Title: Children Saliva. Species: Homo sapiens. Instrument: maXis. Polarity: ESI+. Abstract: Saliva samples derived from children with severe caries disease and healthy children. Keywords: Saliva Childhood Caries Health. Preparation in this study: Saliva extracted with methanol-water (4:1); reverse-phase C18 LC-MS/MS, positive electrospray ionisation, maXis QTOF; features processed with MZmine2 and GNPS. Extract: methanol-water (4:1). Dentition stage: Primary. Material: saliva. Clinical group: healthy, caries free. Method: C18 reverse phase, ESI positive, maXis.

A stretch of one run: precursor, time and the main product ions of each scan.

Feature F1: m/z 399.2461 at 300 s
strong (>30%): 113.1318 196.0892 215.0663 222.1180 285.1280 286.0077 338.8779 353.1396 353.3438 355.1857 356.1239 358.0839 363.2536 364.2205 379.3141 381.3275
medium (5-30%): 356.0906

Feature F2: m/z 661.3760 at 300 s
strong (>30%): 177.0855 207.0988 283.1520 284.1519 315.1730
medium (5-30%): 149.0049 178.0927 239.0901 301.1585 316.1790 359.2184 366.8932 375.0031 460.9517 628.3434 629.3397 636.9597 659.0675

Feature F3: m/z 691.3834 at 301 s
strong (>30%): 177.0891 207.0981 597.3192
medium (5-30%): 163.0691 239.1304 280.9977 283.1452 315.1812 359.2005 359.2215 412.8902 447.2210 487.0333 523.9065 529.1288 598.3430 627.3234 673.3842

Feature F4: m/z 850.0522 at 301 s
strong (>30%): 808.0127
medium (5-30%): 247.9368 309.9980 339.9909 431.9395 442.8161 519.1870 573.0486 584.0606 586.3344 609.9280 675.9740 682.1669 715.6266 757.3441 762.0699 808.9951 850.0581

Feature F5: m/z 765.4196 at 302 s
strong (>30%): 207.0974 283.1525 359.2093
medium (5-30%): 177.0890 177.1083 178.0879 193.1161 319.8806 360.2084 377.2156 523.0845 551.2726 552.2780 553.2837 612.7979 673.3589 703.3906 703.7551

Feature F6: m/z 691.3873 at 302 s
strong (>30%): 177.0900 207.0995 283.1499 315.1837 345.1833
medium (5-30%): 163.0799 253.1378 269.1443 329.1873 363.1917 411.9915 597.3333 601.7359 627.3292 629.3350 630.3469 659.3508 673.3755

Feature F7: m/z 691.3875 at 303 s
strong (>30%): 177.0882 207.0998 283.1536 315.1808 345.1892
medium (5-30%): 178.0867 237.1051 253.1432 284.1559 301.1609 313.1592 346.1859 359.2016 627.3347 659.3582
weak (<5%): 314.7727 516.0908 630.0089

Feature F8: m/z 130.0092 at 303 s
strong (>30%): 109.0202 130.0101
medium (5-30%): 88.9777 97.0082
weak (<5%): 119.9725 121.9932

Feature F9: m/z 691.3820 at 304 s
strong (>30%): 207.0986 283.1489 315.1787 345.1870
medium (5-30%): 177.0874 261.1454 269.1379 284.1531 313.1515 316.1745 346.1998 359.2131 363.1238 408.4995 627.3409 628.3237 659.3527 689.3257

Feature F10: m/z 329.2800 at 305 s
strong (>30%): 329.2795
medium (5-30%): 173.1006 179.1050 185.0323 239.1193 246.2260 247.1092 254.8585 288.0427 303.1867 311.2988 327.0599 327.1402 327.2448 327.2724
weak (<5%): 310.1708

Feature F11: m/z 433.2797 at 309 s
strong (>30%): 177.0851 207.1019 283.1486
medium (5-30%): 135.0784 178.0962 251.1409 253.1414 254.1467 284.1490 325.1967 326.2079 329.1825 339.0167 343.2188 359.1965 401.2474 402.2453 417.2193

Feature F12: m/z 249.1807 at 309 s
strong (>30%): 249.1819
medium (5-30%): 80.9483 129.0472 199.0787 208.9120 224.9702 226.0618
weak (<5%): 95.0829

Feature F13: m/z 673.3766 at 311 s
strong (>30%): 177.0879 207.0984 283.1519 359.2047 673.3745
medium (5-30%): 178.0893 208.1024 253.1438 284.1577 311.1857 321.1496 360.2076 377.2173 430.7874 437.1960 438.2077 465.7392 507.1143

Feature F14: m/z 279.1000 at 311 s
strong (>30%): 279.0987
medium (5-30%): 125.0927 136.0803 188.1213 219.0058 223.2070 249.0307
weak (<5%): 219.1347

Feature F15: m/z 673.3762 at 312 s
strong (>30%): 177.0872 207.0985 283.1518 359.2008
medium (5-30%): 208.1018 284.1490 329.1965 360.2082 673.3730
weak (<5%): 193.1187 253.1619 254.1392 330.1905 345.1864 373.1692 378.2349 559.2759 569.9422

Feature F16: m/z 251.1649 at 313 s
strong (>30%): 195.0992 251.1661
medium (5-30%): 139.0367 178.9378 196.1120
weak (<5%): 117.0913 139.1191 214.9554 229.0379 244.9345

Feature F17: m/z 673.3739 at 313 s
strong (>30%): 177.0896 207.1000 283.1555 315.1651
medium (5-30%): 117.0910 163.0747 164.9200 187.9248 208.0967 281.1383 312.8481 314.7744 331.1926 359.2056 367.9095 428.9136 554.9273 602.0213

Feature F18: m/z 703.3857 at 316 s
strong (>30%): 207.1025 283.1472 359.2053 673.3733 703.3884
medium (5-30%): 177.0907 208.0958 209.1091 227.2157 316.1324 329.2035 359.2863 360.2253 361.2184 377.2175 407.2173 594.6871 685.0945

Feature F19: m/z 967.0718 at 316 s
strong (>30%): 922.0140
medium (5-30%): 677.9731 678.9730 800.4208 923.0051 924.0196 946.1240
weak (<5%): 299.9264 321.9304 453.9390 487.9126 505.0696 563.9531 565.9785 577.1100 657.9633 790.0049 925.9664

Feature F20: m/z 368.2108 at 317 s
strong (>30%): 177.0895 178.0899 207.0970 245.1254
medium (5-30%): 107.0836 109.1029 163.1065 175.1117 178.9564 193.1125 223.1370 230.1272 253.1382 283.1499 286.1972 346.0886 363.2290 366.3535

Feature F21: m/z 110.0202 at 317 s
strong (>30%): 89.5071 98.5122
medium (5-30%): 89.5476 97.5123 99.0118 99.5125 100.2442 110.0230

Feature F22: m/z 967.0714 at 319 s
strong (>30%): 922.0118
medium (5-30%): 283.2275 299.9552 321.0072 391.9418 565.9577 591.8688 598.8273 631.8047 659.7142 679.0747 710.8609 773.0033 789.9944 799.0271 843.2609 923.0168 963.3789

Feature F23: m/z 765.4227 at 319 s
strong (>30%): 207.0995 283.1508 359.2013 733.3961 734.3933
medium (5-30%): 177.0839 283.1085 284.1442 285.1527 360.2046 373.8494 389.2266 390.2344 417.2134 523.7755 687.3549 697.8266 733.1950

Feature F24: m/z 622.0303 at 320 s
strong (>30%): 622.0295
medium (5-30%): 287.9403 540.0102
weak (<5%): 227.9239 245.9798 288.9339 289.9378 290.9254 329.9567 338.9704 373.9705 385.0110 413.9785 415.9451 477.9907 487.9094 510.7949 517.2963

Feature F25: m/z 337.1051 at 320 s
strong (>30%): 337.1086
medium (5-30%): 177.0856 178.9761 208.1141 279.1939 294.0087 308.7990 320.1057 335.2168

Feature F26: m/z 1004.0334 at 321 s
strong (>30%): 80.9461 357.3733 779.5421 943.9750
medium (5-30%): 84.8833 265.1765 386.7820 407.1361 414.0216 505.2891 691.7931 707.1234 716.8677 717.8997 759.9750 830.2974 838.0093 966.9847

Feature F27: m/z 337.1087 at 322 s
strong (>30%): 95.0884 188.1128 337.1054
medium (5-30%): 125.0216 134.9672 177.1989 211.0927 222.1082 223.1310 250.7547 276.9781 277.2075 291.8641 303.0774 313.1985 320.1703 335.2225
weak (<5%): 177.1113

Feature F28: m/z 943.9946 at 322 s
strong (>30%): 943.9899
medium (5-30%): 228.1292 256.8867 333.2423 393.3109 479.0082 493.0749 561.1530 614.0239 621.5961 636.9370 714.0364 749.1322 778.5959 808.0049 840.8658 846.8959 869.0118

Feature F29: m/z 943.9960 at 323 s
strong (>30%): 943.9954
medium (5-30%): 311.9451 312.1313 340.9806 373.8543 417.0453 438.7806 464.4502 505.9848 537.9913 563.9520 598.7769 609.9684 713.9877 757.1074 841.9274 911.4828 929.1506

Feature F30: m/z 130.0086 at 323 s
strong (>30%): 130.0078
medium (5-30%): 129.9501 130.1296

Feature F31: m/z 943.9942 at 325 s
strong (>30%): 943.9987
medium (5-30%): 300.0102 317.1354 439.9621 488.7638 521.3533 539.2842 568.8222 573.0776 605.6505 681.8995 684.9700 752.9396 788.1745 838.9630 852.9397 853.2889 876.9508

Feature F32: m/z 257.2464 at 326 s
strong (>30%): 173.9722 188.1280 193.1930 196.1615 233.1183 238.0717 257.2461

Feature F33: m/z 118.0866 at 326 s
strong (>30%): 118.0859
medium (5-30%): 118.1262
weak (<5%): 118.1620

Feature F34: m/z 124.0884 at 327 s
strong (>30%): 124.0865
medium (5-30%): 113.9626

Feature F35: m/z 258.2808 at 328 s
strong (>30%): 256.2911 258.2792
medium (5-30%): 130.0074 165.1636 211.1093 231.0633 243.1888

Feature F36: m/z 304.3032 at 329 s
strong (>30%): 304.2999
medium (5-30%): 91.0516 105.0684 135.1127 195.0988 212.2381 238.9211 244.8888 245.0047 245.1090 253.0477 260.0507 279.0865 284.2935 285.2140 287.2027

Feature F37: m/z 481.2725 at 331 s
strong (>30%): 177.0886 207.0959 207.1258 269.1305 283.1515 301.1626 359.2043
medium (5-30%): 178.0932 225.1042 231.1249 237.1100 239.1215 253.1487 284.2679 285.1628 316.1818 373.1776 445.2094

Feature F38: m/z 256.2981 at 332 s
strong (>30%): 256.3002
medium (5-30%): 85.0693 93.0673 172.8660 173.1438 178.8820 197.8862 201.0665

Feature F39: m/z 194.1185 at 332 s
strong (>30%): 194.1156
medium (5-30%): 135.0321 151.9404 184.1552

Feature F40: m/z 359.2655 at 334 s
strong (>30%): 256.2276 299.2296
medium (5-30%): 88.0405 95.0827 107.0671 113.0390 119.0199 131.0477 256.2766 258.2364 297.2426 300.2285 322.2575 330.8899 341.2521 342.2337 357.1528
weak (<5%): 299.7611

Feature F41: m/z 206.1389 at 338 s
strong (>30%): 206.1403
medium (5-30%): 165.0747 188.1279
weak (<5%): 200.9612

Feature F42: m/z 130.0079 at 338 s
strong (>30%): 130.0069
weak (<5%): 99.3545

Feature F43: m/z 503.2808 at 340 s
strong (>30%): 177.0875 207.0976 237.1086 253.1387 283.1564 368.2868
medium (5-30%): 75.0411 163.0724 178.0885 193.0828 208.0968 283.1229 284.1439 359.2366 379.6855 402.2242 406.9811 439.1735

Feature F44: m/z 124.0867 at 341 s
strong (>30%): 124.0887
weak (<5%): 124.0341

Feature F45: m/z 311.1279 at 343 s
strong (>30%): 311.1278
medium (5-30%): 113.0555 127.0375 268.3074 275.2119 293.1757 293.2127 295.2245
weak (<5%): 309.2386

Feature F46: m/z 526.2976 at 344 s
strong (>30%): 191.0843 255.1407
medium (5-30%): 192.0896 223.1108 225.0932 256.1403 272.1649 311.0745 334.8668 427.2526 428.1129 441.1135 446.2253 451.0168 462.9081 463.0028 508.3477 523.3512

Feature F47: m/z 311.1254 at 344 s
strong (>30%): 98.9831 99.1151 141.1245 149.1421 171.0659 175.1289 179.1019 184.2065 197.0322 201.0381 227.0841 269.2979 275.1971 295.2222 309.1684 309.2129
medium (5-30%): 153.1252 293.2136

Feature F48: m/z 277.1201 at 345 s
strong (>30%): 125.9870 156.0357 201.1772 203.0984 211.9753 212.9864 218.1347 237.9853 257.9680 260.0169

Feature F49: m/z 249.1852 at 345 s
strong (>30%): 107.0729 118.0769 133.9847 160.1226 161.0990 176.1065 202.1177 216.9045
medium (5-30%): 160.1640 191.2328 191.9275

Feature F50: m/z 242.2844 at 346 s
strong (>30%): 242.2819
medium (5-30%): 147.0288 151.1484 158.9843 183.1791 186.1463 196.9766 218.9843 222.1424 223.1657

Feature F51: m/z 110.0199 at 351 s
strong (>30%): 95.9586

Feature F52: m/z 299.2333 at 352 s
strong (>30%): 88.0408 256.2230
medium (5-30%): 89.0472 113.0335 119.0831 135.1145 183.1689 196.1378 207.9582 213.1083 224.0573 226.8724 257.2354 264.2389 265.2502 269.1703 283.2546 297.2080

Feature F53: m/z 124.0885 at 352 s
strong (>30%): 124.0871
medium (5-30%): 114.9578

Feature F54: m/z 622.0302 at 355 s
strong (>30%): 622.0290
medium (5-30%): 185.0903 393.9714 413.9778 540.0051
weak (<5%): 135.0778 177.0974 268.9249 331.9625 351.9633 368.1936 385.2731 393.2296 423.1206 475.9920 477.9963 581.0414 583.8160

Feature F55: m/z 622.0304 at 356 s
strong (>30%): 622.0285
medium (5-30%): 179.0488 182.9662 232.9274 283.1455 287.9515 311.9626 540.0093 558.0232 560.9782
weak (<5%): 176.9499 207.1018 212.9365 247.9761 254.9290 352.9399 475.7946 574.9967

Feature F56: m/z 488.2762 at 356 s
strong (>30%): 177.0872 207.1003 237.1091 283.1505 285.1685
medium (5-30%): 178.0918 191.1012 193.0826 208.1026 239.1287 240.1290 253.1417 269.1347 284.1559 286.1685 315.1787 359.1991 445.2198

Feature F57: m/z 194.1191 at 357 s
strong (>30%): 82.0724 152.9383 163.0750 177.0826 177.9076
medium (5-30%): 178.9673

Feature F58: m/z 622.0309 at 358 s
strong (>30%): 622.0266
medium (5-30%): 254.9279
weak (<5%): 192.9644 203.0831 212.9142 227.9180 270.9225 289.9594 311.9507 315.8810 347.7877 397.2054 414.9523 455.9786 461.0482 475.9778 558.0315 595.9906

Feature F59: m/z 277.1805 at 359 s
strong (>30%): 99.9854 108.0700 150.9827 173.1308 221.1166 234.9630 235.1629 236.9900 258.2027 259.1987 261.2234

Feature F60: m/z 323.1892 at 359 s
strong (>30%): 85.1047 136.9928 154.9999 321.2404
medium (5-30%): 100.1178 101.0938 137.1335 138.9861 162.8439 219.2097 237.1266 305.2782 307.2106

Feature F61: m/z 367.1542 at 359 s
strong (>30%): 365.1373 367.1534
medium (5-30%): 168.1332 187.1218 198.9675 255.0770 274.2313 307.1354 315.2346 341.2458 350.1864 351.2062 365.1032

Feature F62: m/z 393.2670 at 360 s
strong (>30%): 83.0869 99.1158 102.9874 111.1187 121.0023 130.0093 134.0279 146.1248 177.0887 178.0918 207.0926 267.0242 283.1552 293.2143 294.2314 322.3091 357.1984 359.1990

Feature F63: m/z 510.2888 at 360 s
strong (>30%): 177.0870 207.0976 283.1519 359.2030
medium (5-30%): 87.0428 163.0702 178.0899 208.1004 237.1103 253.1356 284.1499 301.1606 313.1614 315.1859 329.1891 360.2058 377.2167
weak (<5%): 239.1223

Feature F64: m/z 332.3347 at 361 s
strong (>30%): 332.3305
medium (5-30%): 95.1054 109.0917 127.0720 135.1147 139.0742 216.0504 240.2685 241.2744 265.1516 297.2181 315.2301
weak (<5%): 242.8023

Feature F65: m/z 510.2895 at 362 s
strong (>30%): 177.0870 207.0982 253.1386 283.1500 359.2017
medium (5-30%): 178.0890 205.9431 208.0950 223.1301 238.1125 284.1517 313.1668 329.1995 330.1006 330.1959 360.2056 449.1702 466.5326

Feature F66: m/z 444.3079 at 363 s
strong (>30%): 399.2534
medium (5-30%): 137.0956 190.8439 199.0699 201.1124 203.0599 212.8130 248.0093 284.1517 299.1657 361.1373 368.2575 379.1511 400.2610 401.2550 417.1154 421.1451 429.1105

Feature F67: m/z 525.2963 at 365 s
strong (>30%): 177.0893 207.0970 253.1384 283.1501 359.2053
medium (5-30%): 153.0643 178.0892 208.8986 223.0636 253.3175 261.1884 284.1523 360.2042 377.2081 389.2180 484.0271 522.1530 522.3247

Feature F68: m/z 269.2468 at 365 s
strong (>30%): 109.0982 269.2439
medium (5-30%): 85.0607 111.1155 124.1198 125.1308 127.1089 137.1297 164.1593 170.0915 178.1711 193.1989 209.2214 221.0587 227.2399 233.2227 243.2504 251.1861

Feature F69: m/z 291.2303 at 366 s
strong (>30%): 209.1479 249.1425 276.0889 289.2117

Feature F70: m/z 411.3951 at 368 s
strong (>30%): 411.3963
medium (5-30%): 77.0051 123.0789 193.0833 208.0932 256.2573 264.2573 265.2708 301.1487 311.1062 339.0801 369.3457 377.2804 379.3820 386.2456 391.2302 409.2522 409.2939

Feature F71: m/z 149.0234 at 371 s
strong (>30%): 149.0238
medium (5-30%): 121.0307

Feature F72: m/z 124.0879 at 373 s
strong (>30%): 124.0864
medium (5-30%): 100.0349 107.0603 115.9628

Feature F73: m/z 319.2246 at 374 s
strong (>30%): 275.1555 298.1726 319.2216
medium (5-30%): 257.1165 277.1786 293.1601 295.8988 302.1476 303.2307 316.8372
weak (<5%): 293.1310

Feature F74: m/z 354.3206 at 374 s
strong (>30%): 92.0658 115.0559 125.1279 138.0954 148.0863 154.1075 167.1394 218.1291 278.2289 283.1412 295.2568 313.1801 317.1832 330.2023 331.1975 331.3001 351.2973 354.3198
